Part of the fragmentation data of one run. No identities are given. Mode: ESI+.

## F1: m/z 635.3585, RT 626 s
mz,intensity
461.2311,18
477.2254,9
533.2557,45
534.2555,22
550.2577,14
575.2999,30
576.3069,20
592.2990,12
593.3071,30
635.3575,100

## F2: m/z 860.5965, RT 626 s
mz,intensity
260.1262,18
363.1853,14
392.2045,12
395.2525,12
505.2836,13
632.3186,12
632.3862,100
633.3888,45
634.3934,18
860.5948,36

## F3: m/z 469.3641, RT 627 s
mz,intensity
467.3790,10
469.3624,100

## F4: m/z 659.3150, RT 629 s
mz,intensity
521.2512,16
528.7649,23
558.7700,16
585.7966,14
586.3000,26
615.8095,24
616.3141,17
616.8123,18
629.3079,14
659.3139,100

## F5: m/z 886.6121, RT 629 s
mz,intensity
232.1320,5
260.1252,10
363.1854,8
392.2043,11
395.2495,8
505.2865,9
632.3872,100
633.3898,43
634.4013,8
886.6105,33

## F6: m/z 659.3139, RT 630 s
mz,intensity
521.2551,18
521.7601,17
522.2632,23
528.7641,27
594.7864,19
595.2815,17
609.3082,21
615.8089,20
616.3049,18
659.3162,100

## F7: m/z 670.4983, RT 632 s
mz,intensity
416.2778,59
567.2148,100
568.2179,40
609.2577,34
611.2547,46
627.2333,62
628.2351,45
629.2315,43
630.2442,33
670.4984,38

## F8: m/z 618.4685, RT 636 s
mz,intensity
136.0364,37
235.1362,9
346.2714,45
347.2713,9
372.2528,7
373.2519,12
390.2605,100
391.2630,41
616.5974,8
618.4661,45

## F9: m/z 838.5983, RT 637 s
mz,intensity
203.1284,7
210.1461,9
233.1794,8
262.1404,8
262.1653,9
368.2852,7
616.3934,100
617.3946,19
836.5552,9
838.5984,15

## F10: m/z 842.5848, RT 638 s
mz,intensity
262.1400,40
376.2104,38
475.3073,25
489.2878,35
560.3962,21
588.3948,70
589.3988,33
616.3902,99
617.3961,45
842.5850,100

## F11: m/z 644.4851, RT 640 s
mz,intensity
136.0365,15
346.2700,46
347.2740,13
372.2489,13
373.2526,5
390.2597,100
391.2625,26
392.2669,4
644.4855,39

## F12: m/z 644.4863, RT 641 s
mz,intensity
136.0372,15
346.2707,43
347.2735,8
372.2503,16
373.2546,6
390.2614,100
391.2653,23
392.2658,3
644.4862,27

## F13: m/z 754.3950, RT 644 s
mz,intensity
459.2161,13
473.2340,19
531.2394,20
532.2407,11
573.2855,73
574.2880,26
601.2807,11
633.3066,100
634.3098,52
635.3124,15

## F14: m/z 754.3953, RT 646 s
mz,intensity
473.2341,17
531.2349,33
532.2474,10
559.2277,15
573.2860,63
574.2867,30
601.2783,15
633.3055,100
634.3098,26
635.3088,16

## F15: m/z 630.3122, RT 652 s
mz,intensity
508.2515,10
509.2524,13
529.2706,17
565.7817,14
566.2830,14
566.7833,10
586.8052,17
587.3071,25
587.8088,10
630.3113,100

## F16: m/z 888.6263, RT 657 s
mz,intensity
260.1254,14
268.1488,8
278.1346,8
363.1834,13
392.2024,13
395.2523,18
505.2833,15
632.3863,100
633.3881,52
888.6259,32

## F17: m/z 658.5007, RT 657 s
mz,intensity
161.0582,18
163.0745,13
225.0746,100
226.0788,22
243.0832,16
355.2118,19
467.3317,35
489.3192,17
601.4363,23
658.5018,35

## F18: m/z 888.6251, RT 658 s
mz,intensity
250.1024,6
260.1258,7
363.1874,6
392.2034,9
395.2499,9
505.2852,10
632.3862,100
633.3878,32
634.3901,6
888.6246,17

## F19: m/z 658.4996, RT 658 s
mz,intensity
161.0590,24
179.0682,20
189.0518,15
197.0812,15
207.0636,30
225.0742,100
355.2088,27
489.3172,21
546.3644,16
658.5002,36

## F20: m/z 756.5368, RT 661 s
mz,intensity
167.0539,20
299.0594,23
320.1510,32
321.1555,22
585.3882,19
633.3071,27
644.4111,25
696.5165,31
697.5147,20
756.5342,100

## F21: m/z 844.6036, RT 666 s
mz,intensity
262.1418,29
376.2123,20
489.2922,30
591.2532,11
614.4122,9
616.3976,100
617.3972,23
618.4014,21
634.4514,9
844.6051,55

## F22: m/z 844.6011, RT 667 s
mz,intensity
210.1539,8
262.1407,23
352.2838,11
376.2060,27
377.2072,7
489.2928,21
616.3911,100
617.3962,53
842.5480,8
844.6039,58

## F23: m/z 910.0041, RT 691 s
mz,intensity
567.5081,41
568.5097,27
569.5051,42
626.5516,36
627.5568,100
628.5563,58
629.5555,74
905.9973,23
906.9996,47
907.9965,47

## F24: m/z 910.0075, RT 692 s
mz,intensity
567.5068,56
569.5004,54
626.5468,35
627.5541,100
628.5572,81
629.5574,79
630.5563,37
906.0004,79
907.0008,87
907.9979,75

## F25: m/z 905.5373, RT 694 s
mz,intensity
520.2453,22
567.2148,36
575.2669,31
626.2289,34
627.2355,100
628.2355,43
629.2340,29
661.3039,43
903.5640,44
905.5383,49

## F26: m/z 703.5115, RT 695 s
mz,intensity
391.2857,6
461.2468,7
479.2614,15
480.2599,7
591.3870,30
592.3859,15
593.3994,7
618.5543,6
647.4537,6
703.5095,100

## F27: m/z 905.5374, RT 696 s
mz,intensity
520.2448,23
567.2139,47
575.2642,32
626.2303,33
627.2354,100
628.2377,54
629.2347,47
661.2993,33
903.5614,46
905.5373,44

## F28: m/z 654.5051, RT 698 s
mz,intensity
166.1213,18
184.1326,28
185.1407,14
374.2616,13
378.2950,18
400.2813,100
401.2858,42
586.5070,13
652.7321,10
654.5051,27

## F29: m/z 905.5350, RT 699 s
mz,intensity
520.2449,10
567.2158,44
568.2161,18
569.2126,12
626.2281,42
627.2357,100
628.2366,56
629.2324,55
903.5630,17
905.5353,46

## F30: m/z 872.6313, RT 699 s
mz,intensity
262.1405,25
376.2075,19
377.2120,10
489.2901,28
533.2516,14
593.2828,23
616.3915,100
617.3954,38
634.4052,12
872.6316,46

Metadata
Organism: Alcyonacea (coral)
Acquired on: maXis 4G
Preparation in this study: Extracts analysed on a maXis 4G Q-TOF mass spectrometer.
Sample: material: coral extract; method: maXis 4G, LC-MS/MS
Data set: SIO coral
MassIVE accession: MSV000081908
